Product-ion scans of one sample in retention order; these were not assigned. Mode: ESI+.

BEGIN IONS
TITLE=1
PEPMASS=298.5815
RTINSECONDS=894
297.021 20
282.240 20
280.930 14
280.085 35
279.272 100
270.303 15
268.240 37
263.022 41
254.204 30
241.236 45
237.972 27
235.115 49
199.927 16
197.896 22
164.989 13
153.053 21
148.111 26
100.113 18
END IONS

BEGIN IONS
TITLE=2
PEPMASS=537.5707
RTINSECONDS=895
517.302 3
497.210 6
492.442 4
491.369 8
256.118 17
255.136 100
253.151 3
213.106 6
197.090 12
END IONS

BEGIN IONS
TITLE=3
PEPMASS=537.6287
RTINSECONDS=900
526.649 2
519.413 3
518.386 4
497.301 7
492.383 4
491.473 6
490.997 2
479.390 5
477.331 3
461.431 2
457.374 2
425.216 6
401.313 3
284.312 3
256.187 11
255.109 100
213.065 7
197.079 12
END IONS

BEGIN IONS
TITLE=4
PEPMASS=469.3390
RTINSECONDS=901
467.208 50
451.267 100
450.432 31
449.357 28
439.321 19
427.272 24
413.263 31
406.271 22
401.330 27
387.293 19
385.269 22
355.147 20
342.345 18
341.117 19
339.136 27
337.066 25
329.229 23
283.153 68
END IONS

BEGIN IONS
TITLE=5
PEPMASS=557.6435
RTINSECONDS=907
540.279 6
539.302 13
537.365 2
521.479 3
512.429 3
479.303 3
478.366 2
459.242 2
447.209 4
405.135 4
372.241 3
370.835 6
283.241 2
278.149 17
277.123 100
263.060 3
234.209 3
176.116 3
END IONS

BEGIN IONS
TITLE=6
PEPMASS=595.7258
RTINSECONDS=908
576.466 4
537.355 3
314.153 12
313.156 100
272.085 3
271.129 18
255.151 26
213.109 6
END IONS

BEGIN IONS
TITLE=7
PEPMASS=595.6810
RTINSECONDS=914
576.477 4
509.116 2
469.159 2
324.260 2
314.213 13
313.154 100
311.116 3
273.169 3
271.141 18
255.116 37
213.085 3
END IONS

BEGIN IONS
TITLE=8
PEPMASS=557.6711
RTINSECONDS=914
556.157 19
540.174 12
539.433 22
539.011 15
538.437 21
523.377 60
513.267 11
501.260 10
439.368 11
389.147 10
378.246 18
371.149 84
304.928 10
301.115 13
278.132 12
277.131 100
263.208 16
183.122 9
END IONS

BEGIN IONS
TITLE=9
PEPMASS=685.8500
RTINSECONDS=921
683.546 100
666.584 23
665.428 71
657.429 36
651.460 33
640.244 42
604.954 6
599.209 33
585.304 67
571.054 6
552.179 24
539.272 51
527.241 18
515.490 32
461.048 4
417.271 39
394.992 27
363.240 13
END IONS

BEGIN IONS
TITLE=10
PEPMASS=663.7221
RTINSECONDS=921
609.294 2
608.275 27
607.308 100
553.306 4
552.288 36
551.848 3
551.330 93
497.290 4
496.260 18
495.281 29
END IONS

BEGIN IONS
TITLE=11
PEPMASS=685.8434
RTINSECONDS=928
677.303 59
640.241 100
625.209 14
607.741 81
598.303 83
577.178 20
568.647 32
558.148 22
549.834 43
517.117 63
515.460 22
447.334 24
430.400 11
400.333 12
377.301 12
348.180 12
253.084 18
230.084 26
END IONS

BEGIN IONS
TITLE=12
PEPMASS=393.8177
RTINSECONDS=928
375.346 7
336.219 4
335.272 8
309.139 3
291.173 6
283.226 4
270.221 4
269.132 34
268.151 100
267.156 13
251.221 5
227.178 4
225.158 4
213.134 4
211.187 6
201.075 4
199.132 6
195.081 3
END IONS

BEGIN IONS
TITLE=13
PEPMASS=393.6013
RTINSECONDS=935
375.271 10
336.250 5
335.234 13
323.215 5
309.189 8
297.243 4
283.220 6
270.156 6
269.156 36
268.124 100
267.158 23
253.122 5
251.131 5
249.173 4
211.120 7
199.140 10
171.101 4
134.082 7
END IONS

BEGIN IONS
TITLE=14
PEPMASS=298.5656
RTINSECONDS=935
280.177 31
279.282 100
275.148 62
265.116 57
253.968 44
253.216 31
252.893 44
252.192 97
241.241 57
239.303 29
237.053 39
232.053 46
220.053 25
195.990 86
185.027 35
183.116 46
168.053 28
155.053 34
END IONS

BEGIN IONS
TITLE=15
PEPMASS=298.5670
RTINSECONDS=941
281.303 53
280.339 22
280.084 15
279.178 100
278.794 66
274.828 24
254.272 45
253.227 38
253.057 43
252.078 70
251.101 19
238.897 64
229.209 16
209.053 31
205.053 83
186.990 59
122.147 38
END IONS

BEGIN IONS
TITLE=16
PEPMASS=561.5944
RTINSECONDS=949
543.295 7
525.336 5
519.286 6
518.442 6
517.082 6
516.309 6
516.095 7
515.384 11
405.224 5
393.206 11
326.351 9
325.330 30
322.241 5
277.090 6
194.969 6
186.092 13
185.098 100
183.111 6
END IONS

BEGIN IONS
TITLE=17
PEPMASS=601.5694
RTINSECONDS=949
599.400 67
597.271 3
583.377 4
561.298 3
557.302 4
556.204 2
554.331 3
546.393 3
545.441 9
545.222 4
460.350 6
459.364 13
430.241 2
415.213 9
372.175 4
350.151 18
349.165 100
207.022 3
END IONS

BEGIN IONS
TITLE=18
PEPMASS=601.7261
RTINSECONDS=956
599.404 22
583.344 6
557.330 8
556.414 5
545.425 12
460.328 7
459.335 13
433.142 4
431.383 4
415.156 10
351.046 5
350.148 12
349.146 100
317.133 4
298.178 4
265.193 5
259.147 4
247.039 4
END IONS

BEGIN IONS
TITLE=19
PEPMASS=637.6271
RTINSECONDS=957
621.212 5
618.425 4
601.301 4
579.377 12
578.405 33
577.394 100
553.268 11
535.391 4
521.384 4
520.407 7
519.362 17
419.276 3
356.179 11
355.175 57
313.172 6
297.173 11
295.141 8
253.205 4
END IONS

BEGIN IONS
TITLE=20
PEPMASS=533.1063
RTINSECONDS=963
531.355 100
515.412 6
515.203 14
513.276 9
495.402 6
494.338 15
493.346 51
489.207 17
487.274 8
486.239 6
462.271 5
435.325 5
396.889 6
363.210 5
349.128 25
323.141 5
278.107 9
277.123 83
END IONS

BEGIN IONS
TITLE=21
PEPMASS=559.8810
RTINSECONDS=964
555.284 7
554.212 5
543.600 3
542.492 4
541.434 7
540.409 3
521.435 7
520.379 34
519.399 23
513.312 4
479.382 3
469.334 4
393.186 7
319.143 4
279.141 8
278.122 10
277.135 100
269.269 4
END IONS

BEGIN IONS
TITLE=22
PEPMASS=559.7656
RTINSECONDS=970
541.337 92
540.383 57
523.375 15
522.298 26
521.451 24
520.394 100
515.346 15
514.075 17
513.412 31
503.363 25
485.247 15
462.415 15
445.241 14
405.303 15
393.131 38
361.163 14
301.148 16
277.161 83
END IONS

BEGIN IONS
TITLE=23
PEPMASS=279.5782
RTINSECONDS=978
264.128 9
247.182 15
219.153 14
209.072 30
208.051 100
195.990 8
191.069 27
181.100 13
177.065 31
169.082 9
167.083 13
154.017 10
149.092 23
145.087 8
137.084 19
135.145 39
121.110 25
107.082 9
END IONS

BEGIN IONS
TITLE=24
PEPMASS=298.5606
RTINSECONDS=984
280.097 100
279.178 13
278.209 9
269.334 28
268.281 73
262.178 20
260.022 17
253.210 29
252.179 41
225.083 17
219.116 59
217.084 20
213.209 54
202.209 34
201.083 13
199.177 13
189.239 11
END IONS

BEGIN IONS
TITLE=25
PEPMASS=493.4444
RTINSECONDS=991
476.366 6
475.289 4
473.296 4
472.960 4
472.169 4
449.218 8
448.331 6
447.392 10
447.068 4
435.269 5
433.350 6
419.179 6
413.283 5
382.378 22
381.271 100
379.228 4
369.317 4
269.097 15
END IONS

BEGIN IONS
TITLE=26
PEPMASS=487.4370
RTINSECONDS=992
485.391 15
485.185 14
471.233 18
469.302 41
468.307 17
467.448 12
446.263 44
445.253 100
443.291 28
442.094 10
441.228 47
430.437 10
429.210 33
428.294 15
415.160 12
315.017 11
305.110 85
264.224 14
END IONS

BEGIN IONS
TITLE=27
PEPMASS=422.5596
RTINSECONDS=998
378.264 2
377.296 10
351.253 7
350.283 10
338.270 4
337.278 39
336.285 100
323.229 2
322.247 8
297.213 2
296.244 7
239.173 3
195.056 7
148.103 16
135.156 4
134.136 36
END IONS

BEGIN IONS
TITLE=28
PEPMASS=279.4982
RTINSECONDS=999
233.178 6
209.088 28
208.057 100
191.050 17
181.086 15
179.055 7
177.049 31
172.084 6
168.984 7
163.112 24
154.105 6
151.000 6
149.183 27
145.077 8
137.039 5
135.110 17
121.122 12
115.112 8
END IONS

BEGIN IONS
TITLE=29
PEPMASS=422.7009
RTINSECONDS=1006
407.251 2
377.332 4
364.330 3
351.251 9
350.283 12
338.279 4
337.258 32
336.238 100
323.209 3
322.248 7
296.246 6
195.050 4
162.037 3
148.103 10
134.138 17
END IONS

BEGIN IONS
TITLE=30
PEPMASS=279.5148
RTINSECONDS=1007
264.145 12
219.118 8
209.094 36
208.099 100
207.091 27
191.087 21
181.036 9
177.163 17
173.192 11
167.135 17
163.103 15
159.144 8
149.112 37
137.074 12
135.105 12
131.081 14
121.075 13
109.107 21
END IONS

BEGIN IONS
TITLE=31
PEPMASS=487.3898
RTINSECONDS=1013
485.366 49
471.258 32
469.181 18
468.130 14
446.287 29
445.246 100
443.136 15
441.315 15
441.182 40
430.268 15
429.276 31
427.254 14
359.083 12
316.092 11
315.217 40
305.116 82
291.179 11
244.052 12
END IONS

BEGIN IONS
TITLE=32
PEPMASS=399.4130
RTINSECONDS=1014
382.236 18
381.249 40
380.300 37
379.374 25
353.118 20
341.278 60
339.158 14
327.278 15
299.106 100
288.217 22
283.180 15
274.210 16
271.195 23
270.205 22
255.118 19
240.274 21
217.036 28
199.054 52
END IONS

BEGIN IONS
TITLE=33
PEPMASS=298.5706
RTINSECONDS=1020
281.022 100
280.116 18
278.146 23
276.797 48
253.086 43
245.115 22
241.991 70
239.209 28
237.182 84
236.961 54
233.772 49
232.834 21
207.084 13
183.079 82
180.896 16
175.022 69
137.182 27
107.147 38
END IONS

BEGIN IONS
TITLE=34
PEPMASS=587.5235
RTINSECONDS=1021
582.245 5
571.411 7
567.372 12
549.571 4
547.235 7
543.653 6
543.373 14
532.307 11
531.395 39
530.353 100
475.295 26
474.291 54
371.182 6
336.112 19
335.157 79
288.156 5
287.193 4
269.314 6
END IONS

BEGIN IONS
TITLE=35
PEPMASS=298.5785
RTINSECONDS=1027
280.084 27
273.959 10
270.334 10
255.210 59
254.133 68
253.111 5
252.178 53
243.209 26
219.147 45
199.896 32
190.931 18
175.022 100
167.084 41
164.991 36
139.053 87
110.847 9
109.053 35
103.012 67
END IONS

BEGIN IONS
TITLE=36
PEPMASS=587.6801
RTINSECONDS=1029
585.319 10
571.261 22
570.318 15
569.174 16
568.295 14
559.104 17
543.275 16
539.522 10
531.325 41
530.353 100
527.384 9
475.290 19
474.288 57
428.929 9
428.170 9
393.300 13
336.130 13
335.136 23
END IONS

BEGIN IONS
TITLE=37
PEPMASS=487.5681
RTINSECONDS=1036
485.296 23
471.253 38
470.025 16
469.288 24
468.882 16
446.305 16
445.277 100
444.292 12
443.220 17
442.273 20
441.315 56
429.323 28
376.205 12
315.178 41
305.146 60
271.076 13
213.139 13
189.144 14
END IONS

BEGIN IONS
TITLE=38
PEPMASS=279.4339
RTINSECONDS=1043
237.183 11
231.116 6
219.229 14
209.062 21
208.122 100
191.094 22
181.099 19
177.157 27
173.040 15
165.083 6
163.120 11
149.120 30
145.044 10
137.030 7
135.153 17
131.007 7
121.141 17
109.047 8
END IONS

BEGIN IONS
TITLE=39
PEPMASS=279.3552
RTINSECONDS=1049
264.123 13
247.182 10
209.068 30
208.095 100
205.032 11
201.195 13
191.055 12
177.143 22
173.079 9
169.017 15
163.089 11
155.137 11
149.130 21
137.086 13
135.146 27
121.083 15
109.108 15
107.114 12
END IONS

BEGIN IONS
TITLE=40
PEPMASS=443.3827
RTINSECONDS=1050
427.224 62
426.189 31
425.267 67
423.241 29
415.147 25
403.161 45
401.209 37
399.201 59
398.211 48
397.256 53
392.741 36
385.180 28
371.208 25
311.224 38
306.790 32
271.100 74
261.117 100
259.141 48
END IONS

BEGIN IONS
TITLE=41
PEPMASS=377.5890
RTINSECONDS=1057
335.210 12
308.807 16
307.144 21
297.252 23
294.205 14
293.192 100
283.204 32
267.186 14
253.117 26
252.144 13
251.151 46
237.157 19
227.191 17
213.203 22
199.116 15
197.096 14
159.204 14
157.196 21
END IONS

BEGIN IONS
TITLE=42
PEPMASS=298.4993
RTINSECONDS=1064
282.897 32
281.049 54
279.992 73
279.263 41
277.093 72
273.835 69
270.990 28
270.334 83
268.944 100
234.084 63
217.815 35
211.928 41
210.991 62
199.178 41
186.032 57
182.022 35
114.073 27
113.059 40
END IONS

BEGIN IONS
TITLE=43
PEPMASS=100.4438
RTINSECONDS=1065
100.460 100
100.122 34
END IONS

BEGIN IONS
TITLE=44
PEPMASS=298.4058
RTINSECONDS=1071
289.281 34
288.187 43
287.184 75
284.897 30
283.945 32
280.926 30
280.103 100
279.166 83
276.917 32
275.708 41
274.772 47
273.824 84
259.147 32
220.815 63
END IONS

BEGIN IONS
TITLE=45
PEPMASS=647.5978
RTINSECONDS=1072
637.191 4
636.114 4
630.560 3
627.496 3
592.360 20
591.342 48
536.251 4
535.281 13
442.226 25
441.244 100
423.179 5
386.188 8
385.214 34
367.111 3
347.134 15
329.181 12
291.148 11
235.035 10
END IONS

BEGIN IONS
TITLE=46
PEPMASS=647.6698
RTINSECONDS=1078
592.506 6
592.300 12
591.353 40
536.293 5
535.234 7
443.384 6
442.287 28
441.289 100
423.232 4
386.190 11
385.230 40
348.122 4
347.208 18
330.181 4
329.129 18
291.102 14
273.102 4
235.035 11
END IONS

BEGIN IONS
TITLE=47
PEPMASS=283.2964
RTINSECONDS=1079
278.827 3
271.830 3
265.267 4
259.875 8
259.012 3
247.181 4
241.794 6
221.996 3
221.004 10
219.822 15
211.964 4
211.221 3
206.217 4
202.929 14
201.987 53
185.012 5
184.026 100
109.139 3
END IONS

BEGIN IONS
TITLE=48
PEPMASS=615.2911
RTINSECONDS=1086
613.274 46
598.502 46
597.565 10
597.429 100
541.443 20
533.267 25
524.449 16
523.396 20
517.380 11
505.424 21
489.327 19
475.323 10
415.140 13
371.319 11
339.320 14
337.285 17
335.236 14
241.225 12
END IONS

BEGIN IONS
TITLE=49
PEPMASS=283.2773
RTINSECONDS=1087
275.179 6
265.220 33
264.170 8
263.122 13
261.299 8
259.838 11
257.954 7
247.251 31
241.859 25
221.779 8
220.898 7
220.087 7
219.176 6
211.995 8
203.034 33
201.977 45
184.048 100
165.023 6
END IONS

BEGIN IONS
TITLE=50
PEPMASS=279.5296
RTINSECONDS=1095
264.128 21
219.122 19
209.098 53
208.148 100
207.113 33
204.990 15
191.166 21
181.075 20
177.055 31
173.080 29
169.051 15
163.211 17
159.059 16
149.061 46
145.070 14
137.104 16
121.113 49
107.101 14
END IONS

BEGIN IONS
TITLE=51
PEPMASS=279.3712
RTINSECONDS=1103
277.774 18
276.762 15
275.976 25
262.103 17
259.988 15
259.046 22
257.969 28
220.148 15
218.950 25
209.107 16
208.093 100
207.061 25
205.085 12
191.082 22
181.155 15
149.051 28
121.156 26
115.072 15
END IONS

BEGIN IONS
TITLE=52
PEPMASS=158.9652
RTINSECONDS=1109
149.940 100
148.949 8
141.938 21
129.058 10
115.047 15
112.991 8
107.017 8
END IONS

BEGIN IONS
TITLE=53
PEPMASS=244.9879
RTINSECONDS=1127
242.870 4
229.007 9
226.913 5
226.093 5
225.019 4
221.889 9
220.909 6
219.982 15
202.979 7
201.973 4
199.008 7
196.046 5
184.928 6
184.018 18
172.975 100
170.988 17
135.075 8
120.071 9
END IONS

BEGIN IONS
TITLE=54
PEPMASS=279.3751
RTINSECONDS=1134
276.881 19
275.860 20
259.937 17
259.095 18
245.152 23
220.037 23
218.990 74
209.077 25
208.083 100
207.105 20
191.109 29
181.100 27
177.024 34
173.176 15
167.120 23
149.064 36
131.063 17
121.095 32
END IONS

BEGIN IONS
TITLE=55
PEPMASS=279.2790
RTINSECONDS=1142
269.101 15
261.146 30
259.875 13
259.150 30
250.862 13
219.976 14
218.974 50
209.131 23
208.117 100
191.074 16
181.093 21
177.062 24
173.048 13
167.099 17
148.994 21
136.992 13
135.057 15
121.110 21
END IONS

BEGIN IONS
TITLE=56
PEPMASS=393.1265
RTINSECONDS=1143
390.772 28
375.370 34
371.937 16
335.165 23
314.106 18
279.876 27
279.082 41
269.118 39
268.165 100
267.146 46
260.950 17
260.326 21
251.099 25
237.071 14
211.116 22
195.117 23
167.042 67
149.023 93
END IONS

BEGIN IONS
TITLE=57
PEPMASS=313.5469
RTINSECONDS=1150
296.158 34
295.173 27
288.776 23
283.818 29
279.182 17
269.784 16
257.167 100
251.929 15
240.103 19
239.185 25
238.251 15
221.236 41
214.084 16
208.116 18
159.120 16
137.084 48
123.108 48
109.140 36
END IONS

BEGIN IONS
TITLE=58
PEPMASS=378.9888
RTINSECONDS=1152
309.177 73
297.282 19
295.217 42
293.291 22
283.190 17
281.198 19
254.119 17
253.174 100
252.203 20
251.129 33
213.204 19
201.107 31
199.084 21
196.992 24
171.136 50
159.117 17
157.130 38
145.053 27
END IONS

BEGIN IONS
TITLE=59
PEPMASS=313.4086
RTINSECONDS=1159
304.683 32
295.777 24
295.051 64
294.164 21
293.814 36
286.169 31
283.758 32
270.772 41
257.148 100
239.171 40
202.084 24
195.965 21
170.178 26
137.143 21
125.159 49
123.099 86
111.106 24
109.058 94
END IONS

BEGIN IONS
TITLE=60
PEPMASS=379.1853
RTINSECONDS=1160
334.290 35
323.251 25
309.256 69
295.211 77
293.191 79
253.168 100
239.131 36
211.117 31
201.176 31
199.144 53
197.090 34
185.046 27
177.148 28
171.109 39
161.186 26
159.090 51
157.097 58
145.154 46
END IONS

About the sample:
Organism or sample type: Fungi
Acquired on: amaZon X
Study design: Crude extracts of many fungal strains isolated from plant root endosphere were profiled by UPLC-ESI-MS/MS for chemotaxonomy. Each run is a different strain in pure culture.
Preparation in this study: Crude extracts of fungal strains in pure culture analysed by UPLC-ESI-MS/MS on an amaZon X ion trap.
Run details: setting: root endosphere isolate; material: crude extract of pure fungal culture; method: UPLC-ESI-MS/MS, amaZon X
Data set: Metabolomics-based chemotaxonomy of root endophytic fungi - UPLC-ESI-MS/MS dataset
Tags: Endophytes, Fungi
